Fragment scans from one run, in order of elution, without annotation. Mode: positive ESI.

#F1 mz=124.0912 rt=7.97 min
83.0603[45%]
115.9624[100%]
116.9765[73%]

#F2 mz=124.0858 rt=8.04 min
101.9370[3%]
108.0830[3%]
116.9715[2%]
124.0874[100%]

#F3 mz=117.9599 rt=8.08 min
93.9558[30%]
100.0720[25%]
117.9624[100%]

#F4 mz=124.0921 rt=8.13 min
83.0589[3%]
116.9693[2%]
124.0881[100%]

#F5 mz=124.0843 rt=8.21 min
83.0590[2%]
107.0468[2%]
108.0529[2%]
124.0868[100%]

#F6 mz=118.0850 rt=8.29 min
76.0360[3%]
76.9313[3%]
94.9327[7%]
118.0862[100%]

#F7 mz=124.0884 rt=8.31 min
83.0582[1%]
84.0462[1%]
115.9621[2%]
116.9695[1%]
124.0868[100%]

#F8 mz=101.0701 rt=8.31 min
83.0828[7%]
97.0057[11%]
101.0711[100%]

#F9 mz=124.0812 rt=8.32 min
123.0530[1%]
123.0910[16%]
123.9644[2%]
124.0193[1%]
124.0866[100%]

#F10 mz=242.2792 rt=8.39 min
85.1033[10%]
90.9728[6%]
97.1008[9%]
158.9716[11%]
184.8932[5%]
196.1855[6%]
199.0680[9%]
233.8981[6%]
242.2824[100%]

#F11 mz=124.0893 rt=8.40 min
83.0614[2%]
107.0563[1%]
108.0635[1%]
115.9634[1%]
116.9696[1%]
124.0868[100%]

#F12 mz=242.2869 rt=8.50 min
85.1001[14%]
90.9750[8%]
91.9409[5%]
99.1135[8%]
126.9705[5%]
157.9868[4%]
184.8884[7%]
185.8884[5%]
199.1227[8%]
211.8954[4%]
216.1122[3%]
217.9030[7%]
242.2868[100%]

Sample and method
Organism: Homo sapiens
Acquired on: impact
Study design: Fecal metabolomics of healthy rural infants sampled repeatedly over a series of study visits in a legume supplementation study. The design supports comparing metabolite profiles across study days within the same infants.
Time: day 12
Method: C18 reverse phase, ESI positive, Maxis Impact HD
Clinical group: healthy
Material: feces
Extract: ethanol-water (9:1)
Dataset: Malawi Legume Study
MassIVE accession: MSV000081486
